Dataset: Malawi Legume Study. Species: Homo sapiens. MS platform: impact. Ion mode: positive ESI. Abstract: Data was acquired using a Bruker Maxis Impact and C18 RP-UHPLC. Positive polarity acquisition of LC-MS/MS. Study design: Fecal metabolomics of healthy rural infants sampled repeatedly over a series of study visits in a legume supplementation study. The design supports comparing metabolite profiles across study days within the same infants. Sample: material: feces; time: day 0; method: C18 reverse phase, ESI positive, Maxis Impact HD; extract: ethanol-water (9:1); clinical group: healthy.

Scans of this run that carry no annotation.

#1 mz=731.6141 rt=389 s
86.095: 1%, 125.004: 6%, 184.075: 100%, 185.083: 5%, 186.082: 5%, 229.220: 2%, 274.097: 2%, 330.306: 2%, 349.236: 1%, 396.258: 2%, 485.163: 2%, 575.490: 2%, 631.908: 2%, 728.543: 2%

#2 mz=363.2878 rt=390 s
118.091: 8%, 184.072: 24%, 219.018: 9%, 275.963: 10%, 323.230: 8%, 341.715: 8%, 342.241: 9%, 342.280: 8%, 345.325: 8%, 346.275: 8%, 359.259: 7%, 361.228: 11%, 361.751: 7%, 363.284: 100%

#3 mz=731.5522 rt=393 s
80.904: 2%, 86.101: 4%, 125.003: 5%, 143.116: 2%, 184.076: 100%, 185.077: 5%, 186.072: 2%, 320.860: 2%, 363.286: 5%, 391.248: 17%, 392.231: 3%, 627.327: 2%, 729.506: 2%, 729.550: 4%

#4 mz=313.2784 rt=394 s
79.059: 30%, 81.075: 17%, 87.051: 28%, 95.091: 100%, 97.106: 27%, 107.090: 21%, 109.107: 23%, 121.104: 28%, 123.121: 49%, 135.122: 24%, 261.262: 44%, 279.264: 23%, 297.281: 28%, 311.250: 23%

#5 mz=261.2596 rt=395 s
81.078: 12%, 94.079: 6%, 95.090: 13%, 97.106: 5%, 107.089: 10%, 121.104: 45%, 122.108: 5%, 135.123: 28%, 136.125: 9%, 183.895: 10%, 186.102: 9%, 219.106: 8%, 257.142: 6%, 261.261: 100%

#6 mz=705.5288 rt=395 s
184.076: 40%, 185.084: 3%, 271.113: 2%, 295.194: 2%, 313.279: 4%, 337.272: 15%, 353.239: 3%, 362.238: 3%, 391.247: 100%, 392.249: 33%, 393.251: 3%, 703.392: 2%, 703.492: 2%, 703.575: 5%

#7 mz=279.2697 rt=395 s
81.076: 23%, 95.090: 17%, 99.088: 10%, 107.090: 16%, 121.104: 39%, 123.122: 9%, 135.120: 27%, 137.136: 15%, 149.134: 12%, 150.041: 11%, 163.152: 13%, 165.167: 9%, 261.257: 31%, 279.272: 100%

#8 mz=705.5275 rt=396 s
153.135: 2%, 184.076: 62%, 185.076: 3%, 295.188: 2%, 310.297: 2%, 331.228: 3%, 332.240: 2%, 337.271: 13%, 338.281: 3%, 391.248: 100%, 392.248: 25%, 566.554: 3%, 703.477: 3%, 703.574: 11%

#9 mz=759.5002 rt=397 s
86.101: 1%, 125.004: 3%, 184.046: 3%, 184.076: 59%, 185.080: 5%, 264.280: 1%, 331.230: 1%, 391.151: 1%, 391.247: 100%, 392.251: 22%, 393.252: 5%, 407.214: 1%, 584.407: 1%, 756.556: 1%

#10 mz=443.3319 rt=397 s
135.124: 6%, 142.942: 7%, 158.936: 7%, 175.149: 9%, 177.008: 6%, 186.023: 6%, 357.236: 6%, 378.195: 7%, 400.244: 10%, 405.357: 9%, 411.083: 6%, 441.288: 7%, 441.327: 12%, 443.334: 100%

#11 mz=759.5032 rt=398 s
125.002: 2%, 184.077: 32%, 391.247: 100%, 392.249: 23%, 393.250: 3%

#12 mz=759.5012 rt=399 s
104.110: 3%, 125.004: 3%, 125.027: 2%, 184.076: 63%, 185.078: 5%, 319.231: 1%, 377.234: 2%, 391.129: 1%, 391.172: 2%, 391.246: 100%, 392.249: 20%, 393.252: 5%, 405.298: 1%, 478.337: 2%

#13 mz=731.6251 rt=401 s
86.105: 2%, 105.875: 1%, 125.004: 4%, 184.076: 100%, 185.076: 6%, 186.090: 1%, 220.047: 1%, 245.226: 1%, 377.264: 7%, 378.269: 2%, 459.293: 2%, 510.463: 1%, 524.493: 1%, 563.482: 1%

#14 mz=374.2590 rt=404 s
81.079: 7%, 95.091: 7%, 109.103: 5%, 131.006: 8%, 149.015: 20%, 167.026: 5%, 175.152: 6%, 197.122: 6%, 263.240: 6%, 319.191: 5%, 337.204: 40%, 338.211: 9%, 355.218: 10%, 374.261: 100%

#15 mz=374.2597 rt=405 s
83.091: 8%, 98.109: 7%, 149.017: 13%, 162.134: 7%, 222.967: 8%, 263.233: 15%, 337.206: 21%, 337.274: 12%, 338.210: 10%, 338.288: 12%, 340.883: 8%, 357.072: 8%, 361.210: 8%, 374.263: 100%

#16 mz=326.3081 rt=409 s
77.008: 7%, 95.020: 8%, 95.089: 8%, 109.112: 10%, 135.120: 13%, 163.149: 16%, 237.202: 9%, 242.102: 6%, 255.222: 7%, 292.261: 6%, 303.216: 11%, 309.301: 14%, 315.266: 8%, 326.309: 100%

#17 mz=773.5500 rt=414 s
184.076: 13%, 282.277: 10%, 333.238: 6%, 337.279: 6%, 339.280: 6%, 349.209: 6%, 393.264: 100%, 394.167: 6%, 394.267: 41%, 403.284: 82%, 404.281: 13%, 410.258: 8%, 420.234: 7%, 691.301: 7%

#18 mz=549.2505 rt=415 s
208.000: 7%, 341.304: 6%, 357.941: 6%, 385.780: 6%, 461.203: 6%, 461.235: 6%, 487.271: 5%, 521.254: 13%, 544.235: 5%, 546.364: 5%, 547.345: 8%, 547.386: 7%, 547.695: 6%, 549.251: 100%

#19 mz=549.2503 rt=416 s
405.208: 7%, 419.187: 6%, 419.221: 5%, 420.226: 4%, 421.238: 4%, 422.251: 4%, 433.203: 7%, 447.229: 6%, 461.188: 5%, 493.255: 5%, 521.253: 26%, 522.258: 11%, 546.354: 4%, 549.252: 100%

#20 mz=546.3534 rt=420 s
86.100: 26%, 208.004: 21%, 311.183: 17%, 391.198: 28%, 405.207: 39%, 419.185: 24%, 433.207: 36%, 447.215: 37%, 458.038: 17%, 461.187: 20%, 462.259: 21%, 487.287: 60%, 488.292: 21%, 521.252: 100%

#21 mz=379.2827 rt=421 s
81.074: 5%, 118.093: 4%, 144.961: 3%, 175.117: 3%, 184.080: 5%, 211.067: 3%, 218.981: 4%, 238.060: 4%, 261.229: 5%, 263.238: 4%, 285.238: 4%, 317.247: 3%, 350.766: 6%, 379.281: 100%

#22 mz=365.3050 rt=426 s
81.075: 70%, 95.089: 50%, 107.089: 31%, 109.105: 42%, 121.104: 56%, 135.119: 54%, 137.138: 37%, 179.183: 35%, 184.077: 55%, 205.199: 34%, 264.271: 41%, 287.280: 43%, 305.284: 100%, 347.299: 34%

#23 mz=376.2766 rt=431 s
81.077: 11%, 112.029: 10%, 118.084: 11%, 125.003: 8%, 126.034: 8%, 154.036: 10%, 167.021: 12%, 244.152: 11%, 265.259: 30%, 335.176: 12%, 337.166: 12%, 339.146: 8%, 339.216: 31%, 376.275: 100%

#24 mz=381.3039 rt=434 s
144.069: 17%, 157.022: 16%, 183.072: 15%, 194.120: 21%, 205.089: 18%, 237.222: 28%, 246.918: 15%, 292.285: 19%, 297.214: 16%, 314.153: 17%, 334.828: 23%, 379.137: 27%, 379.228: 27%, 379.283: 100%

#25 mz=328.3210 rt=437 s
109.109: 6%, 135.121: 7%, 139.116: 8%, 151.111: 8%, 192.945: 5%, 238.085: 7%, 249.204: 8%, 291.263: 8%, 292.303: 7%, 310.314: 5%, 311.300: 13%, 312.295: 6%, 326.384: 13%, 328.325: 100%

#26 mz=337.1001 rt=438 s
81.078: 8%, 184.893: 7%, 188.042: 7%, 210.933: 5%, 218.150: 7%, 267.087: 7%, 269.103: 9%, 294.009: 5%, 333.212: 5%, 335.266: 7%, 337.102: 100%

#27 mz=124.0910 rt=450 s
123.099: 12%, 123.970: 5%, 124.065: 7%, 124.091: 100%

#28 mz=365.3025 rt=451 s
90.982: 7%, 99.085: 9%, 109.105: 7%, 151.011: 7%, 155.176: 9%, 161.133: 9%, 168.876: 8%, 184.079: 19%, 236.221: 7%, 253.068: 8%, 264.269: 41%, 349.258: 10%, 363.291: 32%, 365.300: 100%

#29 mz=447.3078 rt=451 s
81.073: 6%, 90.983: 6%, 127.149: 7%, 146.946: 7%, 246.963: 9%, 266.084: 5%, 289.233: 6%, 310.356: 5%, 376.307: 6%, 401.249: 6%, 407.969: 8%, 411.855: 5%, 445.254: 10%, 447.304: 100%

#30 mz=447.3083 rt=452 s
151.155: 5%, 175.154: 7%, 252.969: 6%, 268.143: 6%, 285.141: 10%, 308.953: 6%, 321.184: 6%, 377.247: 6%, 381.289: 5%, 389.183: 7%, 412.707: 6%, 445.236: 5%, 445.273: 10%, 447.309: 100%

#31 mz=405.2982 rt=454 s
184.078: 6%, 219.136: 11%, 285.073: 6%, 303.241: 8%, 321.194: 11%, 337.002: 6%, 339.217: 22%, 340.199: 5%, 340.225: 8%, 353.097: 5%, 357.224: 8%, 360.326: 5%, 405.299: 100%

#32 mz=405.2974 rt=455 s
125.061: 7%, 139.015: 8%, 140.072: 6%, 213.133: 6%, 320.110: 6%, 339.125: 8%, 339.223: 28%, 346.269: 6%, 357.236: 12%, 360.324: 21%, 361.327: 6%, 362.335: 6%, 387.121: 6%, 405.299: 100%

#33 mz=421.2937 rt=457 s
80.952: 3%, 113.061: 3%, 138.142: 4%, 163.159: 4%, 227.025: 4%, 229.021: 3%, 229.197: 4%, 321.133: 4%, 331.095: 3%, 357.222: 6%, 381.343: 3%, 419.305: 4%, 419.357: 4%, 421.294: 100%

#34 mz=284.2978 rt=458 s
81.075: 6%, 83.090: 11%, 95.091: 9%, 97.069: 6%, 97.106: 10%, 111.086: 7%, 135.120: 12%, 149.134: 6%, 153.129: 7%, 181.161: 7%, 195.175: 7%, 247.244: 19%, 265.257: 12%, 284.295: 100%

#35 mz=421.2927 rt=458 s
147.188: 6%, 157.018: 6%, 184.880: 3%, 236.112: 3%, 276.991: 5%, 314.065: 4%, 321.143: 3%, 322.347: 5%, 349.250: 4%, 355.009: 3%, 355.246: 3%, 357.199: 4%, 419.304: 3%, 421.292: 100%

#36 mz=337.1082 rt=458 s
83.089: 9%, 107.093: 6%, 126.996: 5%, 128.983: 6%, 131.004: 6%, 142.998: 5%, 201.076: 6%, 223.004: 6%, 239.094: 7%, 263.984: 5%, 327.907: 7%, 335.252: 7%, 335.305: 7%, 337.106: 100%

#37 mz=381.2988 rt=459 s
145.021: 5%, 151.008: 6%, 174.992: 9%, 176.986: 6%, 185.098: 8%, 189.010: 8%, 199.025: 12%, 241.077: 6%, 339.186: 9%, 340.191: 5%, 341.193: 6%, 357.191: 6%, 379.228: 6%, 381.296: 100%

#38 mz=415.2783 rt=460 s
89.064: 5%, 133.023: 9%, 137.096: 5%, 151.083: 5%, 184.077: 9%, 189.007: 5%, 208.966: 5%, 273.086: 6%, 325.269: 5%, 327.232: 30%, 328.188: 7%, 413.309: 11%, 413.348: 6%, 415.279: 100%

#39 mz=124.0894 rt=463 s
78.038: 6%, 84.061: 7%, 116.979: 9%, 117.947: 7%, 124.090: 100%

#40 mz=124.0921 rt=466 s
83.065: 5%, 124.091: 100%

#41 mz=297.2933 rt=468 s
90.984: 6%, 100.082: 3%, 184.888: 13%, 185.889: 3%, 207.981: 4%, 222.224: 3%, 238.259: 3%, 256.210: 4%, 256.266: 100%, 257.267: 5%, 279.217: 8%

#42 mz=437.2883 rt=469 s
75.047: 7%, 85.107: 7%, 95.089: 10%, 135.123: 8%, 149.095: 8%, 184.886: 7%, 223.121: 7%, 294.014: 11%, 371.154: 8%, 388.851: 9%, 392.801: 8%, 421.300: 8%, 435.248: 7%, 437.290: 100%

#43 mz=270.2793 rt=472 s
80.953: 8%, 84.097: 10%, 85.104: 12%, 225.228: 6%, 233.226: 6%, 235.208: 6%, 256.125: 7%, 270.282: 100%

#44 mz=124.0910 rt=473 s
83.066: 5%, 124.090: 100%

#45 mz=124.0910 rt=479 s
102.957: 4%, 105.050: 7%, 124.091: 100%

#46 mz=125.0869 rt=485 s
84.059: 11%, 115.973: 13%, 116.974: 36%, 125.086: 100%

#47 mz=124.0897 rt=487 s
84.050: 4%, 115.970: 3%, 124.090: 100%

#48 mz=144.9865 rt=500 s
121.971: 100%, 123.972: 17%, 131.960: 4%, 144.985: 34%

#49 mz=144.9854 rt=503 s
86.064: 5%, 109.108: 5%, 119.973: 5%, 121.970: 100%, 123.972: 5%, 131.968: 12%, 139.985: 8%, 144.987: 30%

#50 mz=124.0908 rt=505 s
83.065: 2%, 115.965: 3%, 124.091: 100%

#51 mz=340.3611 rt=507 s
88.081: 54%, 109.104: 46%, 207.027: 37%, 208.922: 54%, 236.048: 56%, 240.223: 57%, 272.975: 44%, 297.159: 33%, 316.859: 41%, 338.109: 100%, 338.312: 37%

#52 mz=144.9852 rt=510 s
116.975: 5%, 119.978: 3%, 121.970: 100%, 131.965: 13%, 144.985: 19%

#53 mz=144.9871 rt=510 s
103.959: 7%, 121.970: 100%, 122.971: 3%, 123.971: 8%, 127.978: 4%, 131.965: 17%, 144.988: 28%

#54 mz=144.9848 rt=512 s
85.046: 4%, 99.046: 5%, 103.960: 4%, 116.972: 5%, 121.969: 100%, 123.968: 7%, 131.965: 12%, 144.986: 41%

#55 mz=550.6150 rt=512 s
161.137: 52%, 174.080: 42%, 184.890: 100%, 298.353: 50%, 305.224: 48%, 313.172: 48%, 336.190: 54%, 338.169: 56%, 402.770: 46%, 412.827: 46%, 469.231: 62%, 506.751: 56%, 524.589: 52%, 548.512: 65%

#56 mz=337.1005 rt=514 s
135.122: 4%, 149.136: 5%, 161.059: 3%, 168.143: 6%, 177.166: 4%, 191.184: 4%, 193.122: 4%, 222.047: 7%, 317.241: 4%, 319.884: 5%, 321.328: 4%, 335.258: 19%, 337.104: 100%

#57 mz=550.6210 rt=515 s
83.092: 6%, 90.979: 5%, 101.078: 7%, 298.349: 22%, 299.357: 9%, 313.284: 6%, 380.972: 6%, 414.167: 7%, 457.299: 5%, 461.229: 6%, 506.689: 5%, 533.289: 6%, 548.485: 5%, 550.628: 100%

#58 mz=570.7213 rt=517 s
97.098: 12%, 100.087: 8%, 117.096: 8%, 124.095: 9%, 158.971: 8%, 184.892: 16%, 215.154: 9%, 216.920: 8%, 256.114: 10%, 285.303: 9%, 347.766: 9%, 482.749: 10%, 568.432: 10%, 570.718: 100%

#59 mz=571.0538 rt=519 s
102.099: 11%, 107.969: 8%, 122.107: 7%, 157.109: 9%, 219.206: 7%, 226.965: 8%, 252.269: 7%, 281.852: 7%, 295.229: 7%, 297.908: 7%, 300.310: 7%, 344.760: 8%, 354.790: 7%, 571.051: 100%

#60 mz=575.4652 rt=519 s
95.094: 5%, 221.196: 5%, 229.162: 5%, 244.841: 5%, 283.279: 5%, 321.241: 9%, 325.212: 4%, 410.186: 5%, 482.769: 5%, 536.996: 5%, 572.048: 6%, 573.362: 7%, 573.498: 7%, 575.465: 100%

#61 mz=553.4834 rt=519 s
97.110: 13%, 153.135: 9%, 184.891: 19%, 197.152: 10%, 219.213: 9%, 245.228: 14%, 255.243: 8%, 263.243: 17%, 281.245: 8%, 287.027: 8%, 299.354: 15%, 517.455: 8%, 550.627: 100%, 551.637: 51%

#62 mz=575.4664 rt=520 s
136.008: 9%, 175.150: 10%, 184.892: 13%, 226.950: 10%, 239.994: 9%, 242.852: 12%, 272.821: 9%, 321.241: 16%, 336.939: 21%, 342.756: 9%, 353.248: 13%, 394.294: 11%, 573.494: 34%, 575.466: 100%

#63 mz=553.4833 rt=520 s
97.105: 10%, 137.135: 10%, 173.127: 7%, 182.124: 8%, 184.895: 8%, 193.200: 7%, 263.235: 20%, 281.252: 14%, 296.256: 7%, 298.345: 9%, 422.811: 6%, 470.339: 10%, 550.631: 100%, 551.635: 63%

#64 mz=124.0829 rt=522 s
83.065: 100%, 108.063: 58%, 115.968: 44%, 116.966: 32%

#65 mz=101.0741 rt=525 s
83.094: 10%, 101.075: 100%

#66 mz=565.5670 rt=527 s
90.982: 15%, 158.967: 24%, 184.890: 10%, 282.282: 62%, 283.291: 22%, 284.813: 19%, 310.314: 100%, 311.306: 14%, 326.884: 10%, 327.349: 14%, 352.795: 16%, 562.398: 9%, 563.393: 11%, 565.572: 99%

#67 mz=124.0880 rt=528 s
83.064: 4%, 84.053: 2%, 107.065: 1%, 116.977: 2%, 124.090: 100%

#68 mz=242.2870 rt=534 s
130.087: 5%, 184.887: 16%, 231.911: 7%, 238.874: 5%, 242.288: 100%

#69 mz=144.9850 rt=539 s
86.040: 1%, 103.957: 2%, 104.048: 2%, 114.939: 2%, 116.977: 1%, 117.985: 2%, 121.970: 100%, 122.966: 2%, 123.969: 3%, 131.965: 12%, 133.962: 4%, 144.987: 29%

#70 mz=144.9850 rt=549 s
98.957: 2%, 116.975: 1%, 117.984: 4%, 118.973: 1%, 121.970: 100%, 123.834: 1%, 123.973: 2%, 131.934: 1%, 131.967: 12%, 132.964: 2%, 144.984: 24%

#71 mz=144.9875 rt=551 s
121.910: 1%, 121.970: 100%, 122.970: 2%, 123.969: 2%, 131.965: 16%, 144.986: 28%

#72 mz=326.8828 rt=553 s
86.044: 7%, 90.982: 100%, 92.985: 6%, 158.966: 37%, 186.889: 5%, 190.877: 4%, 190.908: 11%, 249.034: 4%, 256.965: 5%, 261.903: 10%, 263.893: 6%, 281.896: 5%, 305.973: 6%, 325.177: 5%

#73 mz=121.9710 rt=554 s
90.941: 7%, 95.065: 8%, 121.970: 100%

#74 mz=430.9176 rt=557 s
90.984: 13%, 158.969: 36%, 179.109: 7%, 184.872: 7%, 192.905: 7%, 205.152: 7%, 226.951: 100%, 252.870: 15%, 260.887: 9%, 325.211: 7%, 428.313: 9%, 428.348: 7%, 429.277: 25%, 429.373: 23%

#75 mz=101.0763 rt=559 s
100.083: 9%, 100.116: 10%, 101.076: 100%

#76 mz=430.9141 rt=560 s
90.964: 14%, 90.982: 26%, 158.966: 31%, 165.090: 11%, 172.088: 10%, 218.851: 8%, 226.953: 100%, 227.969: 10%, 263.213: 12%, 414.298: 14%, 429.132: 8%, 429.282: 38%, 429.319: 16%, 429.375: 14%

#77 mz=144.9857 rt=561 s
117.978: 1%, 121.934: 1%, 121.970: 100%, 122.976: 2%, 123.967: 3%, 131.965: 13%, 132.970: 1%, 133.964: 1%, 144.985: 16%

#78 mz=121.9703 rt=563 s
121.944: 8%, 121.970: 100%, 122.077: 9%, 122.102: 8%

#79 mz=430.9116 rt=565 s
90.982: 18%, 158.966: 33%, 184.892: 5%, 226.954: 100%, 228.954: 5%, 260.901: 5%, 265.959: 5%, 320.840: 5%, 343.227: 7%, 361.047: 5%, 362.899: 6%, 414.323: 6%, 428.396: 6%, 429.295: 15%

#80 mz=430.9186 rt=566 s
83.084: 8%, 90.980: 36%, 158.964: 23%, 159.120: 6%, 159.969: 7%, 184.099: 6%, 206.137: 7%, 226.954: 100%, 252.877: 11%, 359.000: 9%, 393.270: 8%, 414.298: 16%, 429.280: 8%, 429.330: 8%

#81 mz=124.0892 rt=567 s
83.065: 2%, 101.952: 2%, 107.063: 1%, 124.091: 100%

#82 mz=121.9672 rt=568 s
77.045: 8%, 82.070: 8%, 83.065: 10%, 95.055: 7%, 98.953: 6%, 105.048: 11%, 121.970: 100%

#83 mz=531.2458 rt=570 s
195.064: 6%, 226.953: 100%, 228.957: 6%, 294.947: 7%, 326.946: 9%, 336.936: 8%, 352.973: 6%, 361.348: 6%, 371.145: 13%, 487.220: 7%, 488.847: 9%, 529.011: 8%, 529.258: 8%, 531.253: 10%

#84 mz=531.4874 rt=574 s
90.980: 21%, 136.057: 2%, 158.969: 15%, 226.955: 65%, 227.957: 4%, 278.953: 3%, 326.879: 3%, 397.190: 2%, 415.775: 3%, 423.027: 3%, 463.200: 5%, 488.974: 3%, 510.496: 3%, 531.488: 100%

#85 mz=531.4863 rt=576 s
90.982: 23%, 140.963: 3%, 158.967: 14%, 184.897: 6%, 190.907: 5%, 226.925: 10%, 226.953: 74%, 227.954: 6%, 294.938: 3%, 295.899: 2%, 325.805: 3%, 336.922: 5%, 519.465: 2%, 531.487: 100%

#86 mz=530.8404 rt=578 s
90.982: 17%, 148.988: 4%, 158.966: 25%, 226.953: 100%, 228.928: 4%, 284.825: 3%, 294.933: 3%, 365.016: 3%, 413.858: 4%, 419.016: 3%, 428.361: 4%, 446.457: 4%, 488.278: 3%, 513.517: 4%

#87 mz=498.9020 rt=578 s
90.981: 28%, 101.065: 9%, 101.078: 8%, 141.055: 10%, 158.968: 22%, 159.967: 16%, 203.065: 9%, 226.953: 100%, 252.879: 9%, 362.930: 47%, 366.992: 9%, 388.798: 11%, 495.812: 14%, 496.335: 15%

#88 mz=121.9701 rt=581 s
103.957: 4%, 105.074: 7%, 121.971: 100%

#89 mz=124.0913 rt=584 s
83.066: 4%, 87.980: 2%, 109.857: 2%, 114.146: 2%, 124.091: 100%

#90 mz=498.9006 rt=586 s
90.981: 19%, 158.971: 48%, 212.239: 7%, 226.952: 100%, 227.963: 10%, 248.748: 7%, 252.878: 7%, 294.944: 14%, 362.927: 21%, 362.992: 10%, 399.253: 9%, 416.990: 7%, 496.321: 11%, 496.840: 8%

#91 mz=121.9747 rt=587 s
103.962: 100%
